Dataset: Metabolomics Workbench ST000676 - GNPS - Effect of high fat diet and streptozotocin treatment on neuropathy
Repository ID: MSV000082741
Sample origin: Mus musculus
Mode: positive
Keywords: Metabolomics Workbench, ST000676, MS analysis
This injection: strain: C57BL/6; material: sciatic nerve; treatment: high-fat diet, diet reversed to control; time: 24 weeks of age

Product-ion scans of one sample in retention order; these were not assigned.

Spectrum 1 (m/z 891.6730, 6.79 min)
264.2681 83
265.2714 52
613.6083 90
630.6197 40
631.6208 223
649.6337 34
792.6730 24
793.6759 999
811.6865 292
873.6299 39

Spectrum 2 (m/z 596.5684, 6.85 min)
59.0635 100
264.2684 291
309.1721 95
477.3841 124
560.5320 237
560.5530 128
561.4690 94
578.5551 667
579.4653 103
596.5769 999

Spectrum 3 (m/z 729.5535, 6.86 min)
264.2673 102
265.2717 75
339.2855 52
340.2915 103
341.2947 74
531.5350 56
549.5410 213
588.5384 189
711.5950 570
729.5585 999

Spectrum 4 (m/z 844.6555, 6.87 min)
184.0728 122
659.5960 49
703.5630 136
786.6001 999

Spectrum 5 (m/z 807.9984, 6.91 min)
184.0730 961
185.0772 127
610.5848 112
625.5214 529
627.6028 102
628.5876 254
749.5201 999
749.5890 901
787.6254 102
790.6617 178

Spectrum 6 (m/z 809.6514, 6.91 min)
125.0006 7
184.0736 282
626.5199 17
750.5164 26
791.6421 12
807.0682 6
809.6506 999

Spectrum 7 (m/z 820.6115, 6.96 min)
184.0728 73
633.5809 66
634.5818 104
635.5876 519
677.5507 13
678.5540 28
679.5607 338
761.5866 13
762.5873 110
820.6021 999

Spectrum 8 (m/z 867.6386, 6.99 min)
207.9974 111
607.6132 143
625.6343 406
627.5308 71
681.5729 89
682.5837 601
764.4594 378
787.6807 230
807.5021 999
809.5891 116

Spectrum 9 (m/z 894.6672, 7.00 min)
184.0727 92
634.6350 40
650.6440 47
652.6285 23
652.6519 51
709.6086 631
720.5989 45
796.6674 53
814.7100 70
836.6174 999

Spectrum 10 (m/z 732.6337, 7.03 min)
184.0732 306
311.2584 95
313.2729 79
535.5092 256
551.5591 49
552.5624 100
553.5183 163
569.5701 46
570.5704 131
591.5362 999

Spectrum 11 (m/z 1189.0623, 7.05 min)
993.6496 68
1087.3356 67
1087.6692 74
1120.3632 207
1120.6923 323
1177.7063 101
1178.0459 70
1183.3832 665
1183.7203 999
1189.0703 72

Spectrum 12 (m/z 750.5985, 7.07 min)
184.0738 280
313.2751 466
314.2763 552
315.2807 247
361.2751 257
390.2793 204
551.5056 180
552.5061 364
553.5105 999
571.5242 244

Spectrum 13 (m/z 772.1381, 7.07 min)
124.9989 45
184.0733 999
185.0766 183
574.5577 57
592.5663 218
610.5769 264
629.5493 35
630.5542 306
631.5573 300
754.6232 129

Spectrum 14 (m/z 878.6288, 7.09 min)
184.0741 126
264.2719 141
618.6190 180
746.6096 95
747.6096 193
760.6508 78
780.6767 999
796.5626 53
798.6942 331
820.6208 803

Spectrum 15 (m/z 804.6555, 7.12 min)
184.0728 121
605.5491 24
619.5677 85
703.5491 25
746.6064 999
804.6562 228

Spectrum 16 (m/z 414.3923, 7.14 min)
58.0688 56
338.3768 999
394.4444 41
395.4458 21
396.4482 514
397.3046 34
397.4186 32
414.3948 660

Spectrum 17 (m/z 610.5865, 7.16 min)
59.0630 127
252.2701 79
264.2681 388
282.2792 50
534.5234 37
562.5555 87
574.5544 301
592.5663 999
610.5883 919

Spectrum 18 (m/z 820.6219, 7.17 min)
184.0731 162
635.5865 36
679.5634 58
762.5994 999
820.6306 552

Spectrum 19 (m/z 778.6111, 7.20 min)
292.3014 27
385.2728 26
386.2771 51
387.2795 38
389.3058 999
390.2783 518
393.2949 25
512.3138 90
637.5548 498
760.5608 49

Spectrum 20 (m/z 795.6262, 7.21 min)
184.0736 52
264.2697 75
265.2715 49
615.6171 86
633.6346 33
653.5552 72
654.5535 999
777.6398 65

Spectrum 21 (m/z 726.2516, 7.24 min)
337.2715 121
339.2864 999
363.2835 108
388.2597 434
390.2718 224
392.2976 54
585.5319 472
587.5417 83
683.4862 89
683.5259 107

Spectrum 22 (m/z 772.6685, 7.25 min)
184.0739 282
252.2707 23
264.2695 150
562.5584 63
574.5559 348
576.5728 39
592.5660 400
610.5768 38
631.5547 28
754.6194 999

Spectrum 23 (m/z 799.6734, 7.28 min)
184.0719 45
262.2534 86
263.2556 50
589.5763 46
600.5686 49
601.5723 271
618.5828 53
619.5854 340
781.6379 999
788.6256 57

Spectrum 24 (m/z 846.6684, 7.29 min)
184.0729 108
661.6025 24
788.6149 999
846.6642 244

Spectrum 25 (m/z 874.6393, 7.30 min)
184.0714 28
264.2653 81
614.6227 49
689.6446 148
788.6255 24
789.6206 90
791.6384 24
794.6850 999
816.6469 55

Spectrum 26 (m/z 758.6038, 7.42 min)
184.0724 146
264.2674 54
265.2724 59
313.2748 39
339.2897 53
560.5688 38
577.5717 47
578.5774 126
740.6284 451
758.5996 999

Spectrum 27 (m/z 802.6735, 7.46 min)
184.0729 999
185.0763 134
186.0773 93
620.5900 71
621.5963 144
622.6058 560
638.6063 105
639.6082 270
640.6130 980
784.6517 97

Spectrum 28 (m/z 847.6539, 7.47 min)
184.0733 25
661.6125 123
662.6151 999
706.5840 26
789.6193 238

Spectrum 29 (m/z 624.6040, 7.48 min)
59.0633 76
238.2606 45
250.2525 80
252.2674 38
264.2691 149
379.2731 36
576.5711 67
588.5676 165
606.5813 587
624.6061 999

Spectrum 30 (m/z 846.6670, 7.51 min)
184.0726 30
661.6107 999
788.6153 276

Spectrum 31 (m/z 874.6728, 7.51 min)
687.6243 84
688.6318 159
689.6336 999
816.6428 92

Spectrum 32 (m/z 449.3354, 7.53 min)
59.0625 611
449.3412 999

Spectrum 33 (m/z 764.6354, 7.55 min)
102.1283 540
184.0731 103
262.2521 83
439.2043 40
495.2643 185
551.3294 235
579.5320 80
584.5715 37
607.3900 365
663.4532 999

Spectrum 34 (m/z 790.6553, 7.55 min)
184.0729 380
185.0755 115
186.0778 48
262.2531 131
264.2683 128
605.5483 999
610.5907 145
612.6108 35
628.5976 69

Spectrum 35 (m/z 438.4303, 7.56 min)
58.0676 8
116.0701 8
338.3771 135
352.3895 18
352.4028 39
364.4042 24
378.4162 31
382.4080 109
396.4141 59
438.4314 999

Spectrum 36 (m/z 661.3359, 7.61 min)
203.1802 77
269.2273 118
287.2397 147
288.2413 107
339.2899 999
340.2942 922
361.2748 196
362.2791 203
626.5204 362
644.5314 711

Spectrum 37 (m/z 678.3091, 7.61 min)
291.2321 113
551.3293 138
580.5132 142
580.5449 175
580.5624 195
607.3914 145
607.4088 109
660.6299 378
661.4592 265
663.4611 999

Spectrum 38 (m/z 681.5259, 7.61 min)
439.2025 67
440.2063 81
495.2643 150
496.2677 197
551.3267 183
552.3295 292
607.3894 201
608.3918 524
663.4529 108
664.4550 999

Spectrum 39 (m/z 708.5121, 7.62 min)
439.2047 38
495.2656 166
551.3268 206
607.3903 319
663.4543 600
708.5132 999

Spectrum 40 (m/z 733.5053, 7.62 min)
71.0620 509
339.2903 489
340.2916 999
341.2964 951
342.2996 443
392.2929 236
393.2971 464
394.2988 494
395.2992 215
592.5628 549

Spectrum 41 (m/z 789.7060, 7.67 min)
124.9995 31
184.0735 999
185.0762 332
186.0776 119
771.6616 72
787.1539 28

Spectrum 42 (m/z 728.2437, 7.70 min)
292.2954 34
337.2691 49
339.2889 999
390.2755 542
392.2857 35
462.2921 79
587.5411 389
687.4379 60
710.5386 26
710.5801 36

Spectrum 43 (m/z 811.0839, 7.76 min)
184.0746 295
264.2687 217
265.2693 190
626.5923 164
627.5866 627
629.6039 156
630.6116 931
648.6276 999
751.5775 783
752.5754 155

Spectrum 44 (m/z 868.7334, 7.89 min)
59.0635 31
264.2682 39
612.6033 37
630.6157 148
648.6275 22
792.6699 340
810.6809 93
865.9579 11
868.7319 999

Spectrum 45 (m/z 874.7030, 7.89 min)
184.0730 24
689.6421 999
816.6494 252

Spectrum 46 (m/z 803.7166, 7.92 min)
184.0736 103
185.0761 30
284.2957 25
605.6066 50
622.6144 130
623.6173 554
640.6241 201
641.6284 999
785.6654 28

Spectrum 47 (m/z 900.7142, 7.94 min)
184.0730 87
715.6590 225
842.6621 999

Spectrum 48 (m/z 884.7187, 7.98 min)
464.3387 41
494.5682 318
660.5994 28
793.6733 29
796.6615 34
797.5246 34
824.6598 185
826.6496 85
826.6876 30
884.7269 999

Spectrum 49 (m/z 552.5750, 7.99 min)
264.2694 42
268.3002 140
284.2923 57
286.3103 27
494.5301 67
504.5129 15
520.5331 25
534.5643 207
535.5469 17
552.5734 999

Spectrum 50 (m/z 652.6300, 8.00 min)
252.2690 50
264.2691 229
355.2845 44
379.2858 38
381.2981 32
547.4639 34
604.6029 66
616.6033 231
634.6154 999
652.6351 763

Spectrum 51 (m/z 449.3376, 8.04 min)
59.0625 543
419.3266 20
449.3369 999

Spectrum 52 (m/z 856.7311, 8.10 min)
59.0633 28
184.0735 46
264.2685 33
600.6078 34
618.6196 127
636.6304 19
780.6729 291
798.6829 86
854.0054 8
856.7297 999

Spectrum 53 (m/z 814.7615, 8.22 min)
184.0732 999
185.0763 57
424.4868 475
616.6033 51
633.6279 69
634.6305 193
651.6434 61
652.6517 180
673.6141 99
796.6684 172

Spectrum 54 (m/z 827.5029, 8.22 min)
184.0731 999
264.2659 147
630.6171 929
647.6588 473
648.6278 391
664.6591 179
665.6600 680
809.6881 516
810.6774 974
816.6929 155

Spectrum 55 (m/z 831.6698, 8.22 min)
184.0737 66
264.2687 50
265.2716 68
631.6210 82
632.6251 102
633.6280 190
649.6309 89
650.6348 111
651.6367 239
813.6916 999

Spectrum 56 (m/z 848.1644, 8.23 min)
354.4087 374
649.6314 105
662.6073 114
663.6151 103
812.6910 630
813.6841 119
830.6792 170
830.7076 295
831.6852 116
848.1679 999

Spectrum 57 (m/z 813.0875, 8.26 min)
184.0718 103
264.2674 468
265.2709 178
614.6241 140
631.6164 103
632.6291 999
633.6318 107
650.6371 458
794.6856 868
795.6851 153

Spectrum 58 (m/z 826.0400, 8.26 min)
262.2521 127
263.2533 65
627.6248 89
644.6232 65
645.6357 363
646.6384 80
663.6329 63
797.6802 61
807.6903 999
815.7027 175

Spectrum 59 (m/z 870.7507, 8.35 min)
59.0636 91
125.0000 30
184.0730 831
264.2684 112
614.6218 107
632.6329 426
650.6426 73
794.6851 999
812.6959 292
867.9197 95

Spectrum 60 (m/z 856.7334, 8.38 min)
184.0730 658
632.6340 49
676.6631 598
687.6402 43
694.6685 999
794.6731 73
797.5910 103
812.7104 45
834.6814 107
838.7101 122

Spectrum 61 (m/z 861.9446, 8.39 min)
354.4090 999
508.5381 31
662.6100 32
664.6431 24
676.6318 188
803.6680 24
826.6990 117
844.7079 76
861.9457 307

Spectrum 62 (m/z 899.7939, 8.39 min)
264.2657 32
508.5515 31
509.5385 34
632.6356 156
714.6451 71
794.6827 433
812.6945 271
839.6970 247
841.7183 44
899.7938 999

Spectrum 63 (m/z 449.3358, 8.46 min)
59.0642 558
354.4058 27
355.4142 45
355.4295 27
410.3362 39
428.8327 124
449.3421 999

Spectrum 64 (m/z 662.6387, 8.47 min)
252.2719 29
264.2679 163
282.2794 31
341.2993 35
384.4214 230
632.6415 59
644.6284 197
644.6706 34
645.5377 29
662.6391 999

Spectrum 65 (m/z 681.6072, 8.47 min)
59.0636 51
384.3185 45
408.3188 64
496.2702 142
551.3278 44
552.3302 156
576.5054 155
608.3948 291
663.6428 73
664.4557 999

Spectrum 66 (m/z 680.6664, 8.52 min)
383.3141 90
407.3153 125
439.2033 47
495.2664 171
551.3281 219
575.5016 141
607.3918 305
663.4536 999
680.6624 75

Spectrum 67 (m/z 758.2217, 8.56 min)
147.0656 15
221.0852 32
281.0502 133
326.9671 14
341.0181 67
355.0699 47
415.0341 59
429.0910 74
503.1083 104
758.2200 999

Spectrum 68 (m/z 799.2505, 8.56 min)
59.0638 55
184.0720 50
391.2802 86
392.3087 32
618.6185 30
619.6030 27
619.6257 39
637.6094 41
781.6693 250
799.2546 999

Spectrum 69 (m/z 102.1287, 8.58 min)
58.0688 50
60.0473 700
60.0838 267
74.0983 41
102.1284 999

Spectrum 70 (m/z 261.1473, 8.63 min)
54.9927 177
98.9758 999
99.9798 191
141.0064 57
158.9940 301
159.1093 181
159.9953 60
200.0575 338
201.0259 203
201.0649 339

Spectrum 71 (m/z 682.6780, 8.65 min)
496.2742 80
497.2739 119
552.3361 65
553.3301 171
609.3810 73
609.4052 130
664.6543 60
664.6885 57
665.4603 999
682.6763 584

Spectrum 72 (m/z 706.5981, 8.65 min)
59.0631 140
184.0739 165
407.3190 236
409.3256 215
601.5208 269
688.6610 60
689.4418 60
689.5641 70
689.6735 121
706.5969 999

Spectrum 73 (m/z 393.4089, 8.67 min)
71.0870 18
95.0874 14
149.0226 159
150.0264 133
151.0288 88
167.0382 22
168.0380 23
169.0377 18
376.2577 38
393.4099 999

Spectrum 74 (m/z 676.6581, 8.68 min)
252.2661 20
264.2708 131
282.2826 16
292.3033 29
412.4077 14
641.5991 12
646.6434 56
658.6506 195
659.5850 12
676.6550 999

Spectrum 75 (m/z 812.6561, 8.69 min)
264.2686 119
390.2753 45
392.2903 56
421.3670 144
423.3830 111
614.6201 71
632.6325 252
671.6342 92
794.6849 584
812.6642 999

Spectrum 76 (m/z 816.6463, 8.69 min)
184.0737 416
185.0765 45
631.5627 22
636.6578 31
654.6686 63
675.6288 999
798.6961 28

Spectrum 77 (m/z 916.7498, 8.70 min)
184.0739 67
857.6087 23
858.6952 999
916.7515 329

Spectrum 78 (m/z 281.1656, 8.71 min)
121.0271 48
122.0300 33
123.0311 45
149.0223 464
150.0265 687
151.0280 999
205.0867 58
206.0894 83
207.0905 170
281.1631 263

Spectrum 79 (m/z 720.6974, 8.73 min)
418.3364 144
421.3330 492
423.3445 463
579.5347 690
601.5183 565
605.5494 999
662.6688 206
662.7059 131
685.6248 134
703.6122 310

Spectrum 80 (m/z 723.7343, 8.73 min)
495.2693 131
551.3277 192
580.3690 80
607.3890 215
608.5732 65
663.4518 999
664.4515 135
665.6918 61
706.5024 547
723.7280 545

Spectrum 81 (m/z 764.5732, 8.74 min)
102.1275 74
184.0720 14
185.0772 8
413.2740 7
579.5319 101
623.4984 22
663.4373 17
663.4683 7
663.6177 7
764.5722 999

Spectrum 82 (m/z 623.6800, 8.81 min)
88.1135 153
536.5777 999
623.6823 468

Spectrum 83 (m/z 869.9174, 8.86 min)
184.0726 716
664.6423 157
686.6120 343
764.6985 935
810.6017 999
810.6629 130
826.5690 265
844.6702 161
866.6592 248
867.6892 183

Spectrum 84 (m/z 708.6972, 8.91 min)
59.0634 100
265.2534 10
407.3166 18
409.3317 299
411.3466 48
435.3470 54
575.5037 62
603.5316 201
632.6342 37
708.6954 999

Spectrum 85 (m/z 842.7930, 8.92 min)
184.0730 32
452.5192 999
644.6662 23
662.6798 392
680.6903 683
824.7224 50

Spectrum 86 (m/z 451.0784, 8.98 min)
59.0643 999
60.0628 189
60.0681 247
60.0864 161
88.1136 91
340.3990 68
356.9305 139
391.2083 319
416.2645 75
433.3943 115

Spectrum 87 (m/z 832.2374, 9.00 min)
221.0847 38
281.0518 70
355.0692 222
429.0882 37
503.1122 34
647.5966 28
689.6459 29
690.6490 208
691.6484 353
832.2404 999

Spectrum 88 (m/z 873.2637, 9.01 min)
125.0001 43
184.0732 999
185.0758 161
870.9207 73

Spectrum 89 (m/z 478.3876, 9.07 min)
88.1134 999
478.3881 806

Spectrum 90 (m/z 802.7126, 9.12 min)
184.0726 131
412.4508 999
604.5903 30
622.6102 77
622.6369 23
640.6223 177
661.6090 239
687.6257 61
759.5285 22
784.6570 35

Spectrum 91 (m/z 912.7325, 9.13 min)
184.0721 55
522.5663 49
543.3155 35
615.4930 19
793.7376 17
825.5695 143
852.6205 16
853.6006 40
895.7471 36
912.7374 999

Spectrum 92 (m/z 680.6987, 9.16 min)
439.2025 46
495.2620 211
551.3255 232
607.3895 324
622.6486 36
663.4521 999

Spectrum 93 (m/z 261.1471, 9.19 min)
83.0021 84
98.9751 999
99.9756 671
139.9993 465
142.0313 110
158.9930 117
158.9984 262
160.0112 59
160.0443 117
244.1982 434

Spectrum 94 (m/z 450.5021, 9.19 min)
59.0628 131
60.0833 12
88.1105 11
149.0202 9
284.3251 13
312.3613 16
340.4030 32
391.2875 17
448.9290 10
450.5025 999

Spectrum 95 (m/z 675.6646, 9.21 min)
281.2838 22
360.3513 357
638.5879 33
640.6274 999
641.6866 31
642.0885 36
642.2838 64
642.6664 159
658.6398 71
675.6653 93

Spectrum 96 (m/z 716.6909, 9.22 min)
59.0629 203
326.3825 10
339.2744 7
360.3526 15
575.5011 5
600.5038 7
609.2532 8
640.6301 44
699.5906 54
716.6951 999

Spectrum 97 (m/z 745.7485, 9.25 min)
88.1123 39
354.4105 46
355.4149 39
466.5325 535
467.5379 999
604.5393 46

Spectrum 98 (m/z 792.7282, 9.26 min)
466.5367 38
605.5472 32
606.5526 20
607.5612 182
651.5453 46
696.5826 22
732.5634 42
734.5734 20
756.6113 28
792.7337 999

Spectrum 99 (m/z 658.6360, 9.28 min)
360.3522 166
640.6291 999

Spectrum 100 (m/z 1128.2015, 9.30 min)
466.5356 254
564.6076 931
564.6695 38
592.6523 120
661.6264 24
799.1573 27
799.1801 35
836.8010 48
979.8418 22
1128.2069 999

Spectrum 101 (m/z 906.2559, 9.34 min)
221.0851 31
281.0513 32
295.1024 9
341.0177 40
355.0703 99
415.0370 10
429.0899 150
503.1047 18
889.2255 15
906.2548 999

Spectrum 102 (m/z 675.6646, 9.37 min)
360.3524 161
640.6285 999
658.6396 26
675.6656 130

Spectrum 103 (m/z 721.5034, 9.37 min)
59.0628 31
102.1296 6
451.2017 8
580.5231 13
580.5452 22
606.5514 41
620.6711 31
663.6391 162
704.7288 19
721.5034 999

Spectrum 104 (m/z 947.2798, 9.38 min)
382.4353 64
383.4347 60
887.5806 28
889.7361 28
900.7131 48
900.7405 170
900.7792 43
922.7309 72
923.6958 29
947.2846 999

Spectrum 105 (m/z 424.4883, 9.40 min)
282.3095 9
282.3281 11
284.3376 26
298.3004 11
300.3250 320
323.2312 13
340.3952 26
352.3965 15
407.3493 13
424.4859 999

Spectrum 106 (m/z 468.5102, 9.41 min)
62.0627 376
88.1094 76
133.0868 88
197.0801 164
380.3884 999
394.3980 161
451.3422 108
451.3707 97
451.4479 259
451.4696 245

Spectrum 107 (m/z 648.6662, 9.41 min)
59.0654 46
264.2681 42
442.2952 37
564.6180 23
578.6340 24
590.6207 147
592.5958 30
630.6129 40
630.6486 29
648.6716 999

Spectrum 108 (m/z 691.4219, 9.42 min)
301.1405 265
413.2651 999
604.6451 28
691.4162 297

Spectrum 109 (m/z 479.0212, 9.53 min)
88.1130 999
89.1157 132
428.3593 32

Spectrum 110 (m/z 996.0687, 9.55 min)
264.2678 58
265.2713 23
480.5487 362
548.5407 23
549.5445 26
559.5660 21
576.5734 27
577.5765 52
977.8560 999
996.0641 327

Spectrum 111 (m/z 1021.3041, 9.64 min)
239.2361 87
264.2681 171
383.2838 51
401.2895 97
576.5712 125
577.5771 77
602.5863 181
1002.8666 512
1003.8746 734
1021.3070 999

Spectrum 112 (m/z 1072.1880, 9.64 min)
480.5493 999
1054.9000 22
1072.1750 362

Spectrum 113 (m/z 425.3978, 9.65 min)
57.0737 9
85.0993 10
123.1186 10
283.3189 21
285.3370 13
300.3267 208
300.3486 14
301.3283 377
369.3687 13
425.3958 999

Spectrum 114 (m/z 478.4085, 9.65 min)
88.1134 999
282.3199 25
284.3319 22

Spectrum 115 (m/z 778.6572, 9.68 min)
221.0475 187
473.3304 232
479.4096 145
507.4389 177
519.4380 84
535.4691 123
603.5325 92
725.6094 153
743.6224 999
761.6240 78

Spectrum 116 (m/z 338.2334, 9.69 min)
59.0635 999
60.0663 223
60.0839 347
88.1121 142
149.0240 117
237.0704 74
279.1555 160
321.3087 448
321.3203 107
338.2309 544

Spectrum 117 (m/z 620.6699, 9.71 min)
252.2703 168
264.2685 999
282.2775 100
324.3246 119
352.3581 130
354.3762 95
380.3925 69
590.5828 246
602.5914 866
602.6542 56

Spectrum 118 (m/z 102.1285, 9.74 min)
57.0733 26
58.0684 90
60.0472 789
60.0834 294
74.0983 54
84.0829 17
102.1277 999
